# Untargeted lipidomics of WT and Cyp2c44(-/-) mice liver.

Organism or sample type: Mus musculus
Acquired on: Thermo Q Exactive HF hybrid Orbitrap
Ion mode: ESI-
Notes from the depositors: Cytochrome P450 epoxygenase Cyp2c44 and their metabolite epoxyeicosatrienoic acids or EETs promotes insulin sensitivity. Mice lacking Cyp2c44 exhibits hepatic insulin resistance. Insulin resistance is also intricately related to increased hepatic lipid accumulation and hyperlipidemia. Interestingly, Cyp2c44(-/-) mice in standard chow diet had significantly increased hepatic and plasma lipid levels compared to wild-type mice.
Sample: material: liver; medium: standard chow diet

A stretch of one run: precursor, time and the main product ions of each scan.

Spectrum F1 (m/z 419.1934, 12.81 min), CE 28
large [> 50 %]: 61.9881,87.0086,99.0455,112.9858,217.2500,217.2708 | medium [15–50 %]: 68.9946,71.0008,73.0231,94.1286,97.0659,166.0104

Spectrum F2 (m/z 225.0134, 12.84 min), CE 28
large [> 50 %]: 112.9860 | medium [15–50 %]: 68.9949 | small [≤ 15 %]: 51.0752,63.9614,67.9133,83.9601,87.0087,96.9401,137.0969,163.1126,179.0559,181.1234,181.1603,213.1680,213.1939

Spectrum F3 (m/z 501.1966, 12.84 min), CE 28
large [> 50 %]: 112.9860 | medium [15–50 %]: 68.9949 | small [≤ 15 %]: 63.0752,79.9025,111.9556,217.2662,255.8076,300.9696

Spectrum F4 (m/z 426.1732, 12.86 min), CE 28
large [> 50 %]: 99.9262,100.9341,112.9861,381.1743 | medium [15–50 %]: 61.9886,68.9949,84.0744,115.9210,116.9289,300.9710,318.8448

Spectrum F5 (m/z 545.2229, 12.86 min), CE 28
large [> 50 %]: 112.9860 | medium [15–50 %]: 68.9950 | small [≤ 15 %]: 67.9207,83.9553,159.8043,300.9746

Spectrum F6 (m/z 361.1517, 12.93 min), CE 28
large [> 50 %]: 57.0349,99.0452,112.9862,300.9689,315.1820 | medium [15–50 %]: 59.0138,60.0716,66.0208,70.0464,78.9300,87.0086,100.9579,142.8991,268.8062,269.9005

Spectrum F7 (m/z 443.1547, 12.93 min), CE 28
large [> 50 %]: 112.9860 | medium [15–50 %]: 68.9951,214.0964 | small [≤ 15 %]: 85.0562,87.0086,115.1269,196.8029,290.9638,300.9464,300.9797

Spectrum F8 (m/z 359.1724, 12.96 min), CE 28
large [> 50 %]: 59.0141,112.9859,217.2625,359.1715 | medium [15–50 %]: 87.0091,87.0457,99.0458,160.9593,160.9779,276.8198,300.9660,313.1693

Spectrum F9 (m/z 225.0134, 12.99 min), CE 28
large [> 50 %]: 112.9860 | medium [15–50 %]: 68.9949 | small [≤ 15 %]: 87.0086,137.0973,163.1130,179.0560,181.0851,181.1237,207.1025

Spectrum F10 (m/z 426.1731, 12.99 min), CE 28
large [> 50 %]: 99.9263,100.9337,213.9493,381.1745 | medium [15–50 %]: 67.9655,68.9949,112.9859,115.9210,116.9289,144.9240,213.9258

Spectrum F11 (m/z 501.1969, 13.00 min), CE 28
large [> 50 %]: 112.9860 | medium [15–50 %]: 68.9949,217.2688 | small [≤ 15 %]: 67.9998,83.9503,90.9390,100.9343,300.9702,330.7606,373.6811,392.9048

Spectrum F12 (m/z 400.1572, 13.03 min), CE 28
large [> 50 %]: 99.9262,100.9337,112.9862,214.8080,355.1580 | medium [15–50 %]: 68.9949,115.9214,116.8808,116.9288,144.9234,237.7299,279.7842,300.9575

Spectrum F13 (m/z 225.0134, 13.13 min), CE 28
large [> 50 %]: 112.9860 | medium [15–50 %]: 68.9949 | small [≤ 15 %]: 71.0493,87.0090,112.0073,163.1136,181.0880,181.1235,207.1030,217.2598

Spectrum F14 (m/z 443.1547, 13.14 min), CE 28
large [> 50 %]: 112.9860 | medium [15–50 %]: 68.9950,213.9400 | small [≤ 15 %]: 88.9855,300.9340,300.9714

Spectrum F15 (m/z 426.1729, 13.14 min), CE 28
large [> 50 %]: 99.9260,100.9336,381.1725 | medium [15–50 %]: 61.9883,66.0362,89.0555,99.8943,112.9862,115.9211,116.9285,144.9239,150.8784,187.9076,288.0355,300.9579,327.3691,338.9149

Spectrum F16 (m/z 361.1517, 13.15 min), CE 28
large [> 50 %]: 99.0455,112.9858,217.2565 | medium [15–50 %]: 57.0348,60.0460,94.1275,113.9792,199.1732,300.9787,315.1461

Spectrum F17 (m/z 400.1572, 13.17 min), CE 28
large [> 50 %]: 99.9260,100.9336,112.9863,355.1585 | medium [15–50 %]: 115.9210,116.9290,144.9239,154.0380,173.0455,213.7742,213.7976,300.9433,300.9799

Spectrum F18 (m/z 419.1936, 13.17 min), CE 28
large [> 50 %]: 57.0349,61.9880,87.0088,97.0659,112.9857 | medium [15–50 %]: 82.1027,300.9767

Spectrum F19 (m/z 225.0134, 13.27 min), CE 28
large [> 50 %]: 112.9860 | medium [15–50 %]: 68.9950 | small [≤ 15 %]: 71.0496,87.0092,100.9981,137.0978,179.0568,181.1253,200.1787,207.1009

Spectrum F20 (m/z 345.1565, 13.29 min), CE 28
large [> 50 %]: 112.9863,345.1559 | medium [15–50 %]: 59.0141,68.9949,87.0092,89.9372,99.0455,108.9209,143.0735,217.2458,231.8526,300.9755

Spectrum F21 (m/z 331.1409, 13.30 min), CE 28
large [> 50 %]: 59.0140,87.0089,112.9859,331.1399 | medium [15–50 %]: 53.0657,58.0093,174.0734,211.7772,214.1879,217.2477,267.1228,311.1490

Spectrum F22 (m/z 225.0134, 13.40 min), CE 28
large [> 50 %]: 112.9860 | medium [15–50 %]: 68.9949 | small [≤ 15 %]: 61.9537,71.0495,81.9725,87.0087,137.0971,163.1135,179.0565,181.0863,181.1238,181.1590

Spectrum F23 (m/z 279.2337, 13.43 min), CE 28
large [> 50 %]: 279.2334 | small [≤ 15 %]: 59.0141

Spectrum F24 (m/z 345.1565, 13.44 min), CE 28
large [> 50 %]: 345.1555 | medium [15–50 %]: 73.0347,87.0088,99.0457,103.1203,112.9862,120.9073,143.0710,170.1789,214.7925,214.8130,300.9659

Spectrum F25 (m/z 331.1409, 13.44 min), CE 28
large [> 50 %]: 112.9862 | medium [15–50 %]: 57.0350,61.9887,68.9949,94.1306,217.2643,300.9700,331.1384

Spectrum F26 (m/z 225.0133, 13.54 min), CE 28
large [> 50 %]: 112.9860 | medium [15–50 %]: 68.9949 | small [≤ 15 %]: 70.0335,87.0086,97.0294,137.0976,179.0569,181.1247,207.1035,213.9239

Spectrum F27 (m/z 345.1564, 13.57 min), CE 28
large [> 50 %]: 87.0086,112.9856,345.1549 | medium [15–50 %]: 57.0347,59.0139

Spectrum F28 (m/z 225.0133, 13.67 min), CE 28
large [> 50 %]: 112.9860 | medium [15–50 %]: 68.9948 | small [≤ 15 %]: 57.0347,87.0088,137.0975,163.1127,181.0872,181.1231,207.1021

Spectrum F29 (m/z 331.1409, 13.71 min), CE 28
large [> 50 %]: 87.0086,112.9860,331.1388 | medium [15–50 %]: 57.0347,59.0140,68.9949,300.9678

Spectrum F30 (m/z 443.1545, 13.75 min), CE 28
large [> 50 %]: 112.9861 | medium [15–50 %]: 68.9949,213.9385,300.9614 | small [≤ 15 %]: 135.0028,177.8344,188.0409,363.8123

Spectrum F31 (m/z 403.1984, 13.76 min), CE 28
large [> 50 %]: 112.9858 | medium [15–50 %]: 61.9256,68.9947,76.9718,87.0086,217.2633,248.8457,298.0198,300.9700,403.1996

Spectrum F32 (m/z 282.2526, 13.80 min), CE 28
large [> 50 %]: 282.2525 | small [≤ 15 %]: 85.8938,217.2495,239.1642

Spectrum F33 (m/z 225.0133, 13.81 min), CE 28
large [> 50 %]: 112.9860 | medium [15–50 %]: 68.9949 | small [≤ 15 %]: 133.1143,137.0970,163.1138,179.0565,181.1238,207.1022,217.2380,217.2589

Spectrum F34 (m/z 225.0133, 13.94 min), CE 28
large [> 50 %]: 112.9860 | medium [15–50 %]: 68.9949 | small [≤ 15 %]: 71.0497,137.0973,181.1253,207.1037

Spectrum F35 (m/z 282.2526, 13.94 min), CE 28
large [> 50 %]: 282.2526 | small [≤ 15 %]: 112.9865,155.8242,216.9309

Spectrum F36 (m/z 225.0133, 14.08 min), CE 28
large [> 50 %]: 112.9860 | medium [15–50 %]: 68.9949 | small [≤ 15 %]: 137.0972,181.1240

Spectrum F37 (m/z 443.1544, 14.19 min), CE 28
large [> 50 %]: 112.9860 | medium [15–50 %]: 68.9949 | small [≤ 15 %]: 59.0142,224.1667,278.8740,403.7516

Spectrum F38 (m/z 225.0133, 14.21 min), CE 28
large [> 50 %]: 112.9860 | medium [15–50 %]: 68.9949 | small [≤ 15 %]: 57.0347,87.0090,137.0977,181.1232,207.1053

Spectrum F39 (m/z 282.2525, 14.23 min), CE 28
large [> 50 %]: 282.2526 | small [≤ 15 %]: 57.0345,67.0456,99.0456,112.9860,154.9528,217.2502

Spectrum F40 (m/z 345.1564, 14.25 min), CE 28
large [> 50 %]: 87.0089,112.9862,345.1566 | medium [15–50 %]: 57.0349,68.9946,143.0719,160.9526,214.7965,300.9678

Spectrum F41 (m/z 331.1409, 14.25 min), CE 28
large [> 50 %]: 59.0140,87.0086,112.9858,213.9476,300.9689,331.1383 | medium [15–50 %]: 63.9455,82.9433,232.8861,283.8237,285.1318

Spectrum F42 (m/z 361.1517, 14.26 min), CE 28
large [> 50 %]: 57.0348,71.0126,87.0089,99.0453,112.9860,113.0614,300.9550,300.9904

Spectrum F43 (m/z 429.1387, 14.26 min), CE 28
large [> 50 %]: 112.9858 | medium [15–50 %]: 68.9949,300.9548 | small [≤ 15 %]: 87.0088,97.8520,320.0799

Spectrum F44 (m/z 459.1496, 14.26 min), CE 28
large [> 50 %]: 112.9860 | medium [15–50 %]: 68.9949 | small [≤ 15 %]: 52.9239,217.2579,300.9649,346.9672,434.2582

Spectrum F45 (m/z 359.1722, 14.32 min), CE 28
large [> 50 %]: 112.9860,214.8923,300.9692,359.1712 | medium [15–50 %]: 59.0140,87.0088,99.0455,120.0413,155.0150,313.1673

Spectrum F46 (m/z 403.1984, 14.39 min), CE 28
large [> 50 %]: 112.9858,403.1954 | medium [15–50 %]: 51.8945,61.9883,68.9946,87.0088,217.2656,245.2656

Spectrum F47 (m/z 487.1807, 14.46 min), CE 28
large [> 50 %]: 112.9859 | medium [15–50 %]: 68.9949,213.7835,213.8067 | small [≤ 15 %]: 87.0088,95.9141,300.9751,410.6880

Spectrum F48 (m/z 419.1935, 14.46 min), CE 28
large [> 50 %]: 57.0347,61.9881,97.0661,112.9859 | medium [15–50 %]: 87.0085,177.7977,218.0561

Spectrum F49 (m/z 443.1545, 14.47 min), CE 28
large [> 50 %]: 112.9859 | medium [15–50 %]: 68.9947 | small [≤ 15 %]: 147.1119,160.9594,300.9624,401.1621,435.4675

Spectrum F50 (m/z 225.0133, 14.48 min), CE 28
large [> 50 %]: 112.9860 | medium [15–50 %]: 68.9948 | small [≤ 15 %]: 137.0975,157.0504,179.0561,181.1233,207.1019

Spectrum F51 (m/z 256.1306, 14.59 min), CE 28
large [> 50 %]: 103.0403,125.0722 | medium [15–50 %]: 59.0142,139.0785,153.0931

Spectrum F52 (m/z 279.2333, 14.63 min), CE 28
large [> 50 %]: 279.2333 | small [≤ 15 %]: 69.8068

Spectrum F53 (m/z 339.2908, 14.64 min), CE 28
large [> 50 %]: 339.2912 | small [≤ 15 %]: 300.9508

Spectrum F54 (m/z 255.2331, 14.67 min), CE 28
large [> 50 %]: 255.2330 | small [≤ 15 %]: 216.9139

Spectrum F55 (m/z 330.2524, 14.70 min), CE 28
large [> 50 %]: 330.2527 | small [≤ 15 %]: 284.2683,286.2613,300.9595

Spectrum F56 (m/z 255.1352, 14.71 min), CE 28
large [> 50 %]: 255.2331 | small [≤ 15 %]: 254.2220,255.1662,255.1984,255.3154

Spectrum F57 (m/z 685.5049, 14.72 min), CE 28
large [> 50 %]: 103.0561,104.1388,225.8616,300.9749

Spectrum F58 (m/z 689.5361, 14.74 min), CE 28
large [> 50 %]: 68.5484,187.5050,215.2817,499.3159,601.0513,676.8942 | medium [15–50 %]: 56.6494,61.2065,75.4028

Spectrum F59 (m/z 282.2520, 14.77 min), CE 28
large [> 50 %]: 282.2526 | small [≤ 15 %]: 281.2492,282.1771,282.3498

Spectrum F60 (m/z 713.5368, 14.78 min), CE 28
large [> 50 %]: 214.1027,214.1239,300.9695 | medium [15–50 %]: 73.8766,79.9363,227.1015,378.1328

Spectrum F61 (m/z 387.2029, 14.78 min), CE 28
large [> 50 %]: 146.8872,217.2707,293.7549,300.9698,387.2027 | medium [15–50 %]: 54.9117,55.0470,372.4422

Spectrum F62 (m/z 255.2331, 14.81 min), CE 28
large [> 50 %]: 255.2333 | small [≤ 15 %]: 216.9137

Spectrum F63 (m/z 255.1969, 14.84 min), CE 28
large [> 50 %]: 255.1992 | medium [15–50 %]: 214.8863

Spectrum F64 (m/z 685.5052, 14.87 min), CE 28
large [> 50 %]: 80.9068,84.0312,300.9494,300.9826

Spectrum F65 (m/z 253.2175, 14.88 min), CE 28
large [> 50 %]: 253.2175 | small [≤ 15 %]: 209.1541

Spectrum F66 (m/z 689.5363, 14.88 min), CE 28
large [> 50 %]: 215.8502 | medium [15–50 %]: 59.9474,97.9290,114.0094,300.9538

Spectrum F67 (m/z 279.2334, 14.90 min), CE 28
large [> 50 %]: 279.2334 | small [≤ 15 %]: 261.2232

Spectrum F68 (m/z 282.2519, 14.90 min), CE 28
large [> 50 %]: 282.2525 | small [≤ 15 %]: 70.5615

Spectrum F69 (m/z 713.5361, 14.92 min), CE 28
large [> 50 %]: 214.1104 | medium [15–50 %]: 50.0307,130.1081,210.7704,293.9064,300.9548,300.9852,386.1957,409.8217,659.4330,672.5947

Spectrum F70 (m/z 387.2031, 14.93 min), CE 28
large [> 50 %]: 214.1682,214.1925,387.2020 | medium [15–50 %]: 111.0150,272.0259,300.9508,328.8785,361.9395

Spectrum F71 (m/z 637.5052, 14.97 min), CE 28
large [> 50 %]: 215.4002 | medium [15–50 %]: 63.2036,83.8419,93.5010,138.7140,218.2831,239.7329,300.9520,329.3025
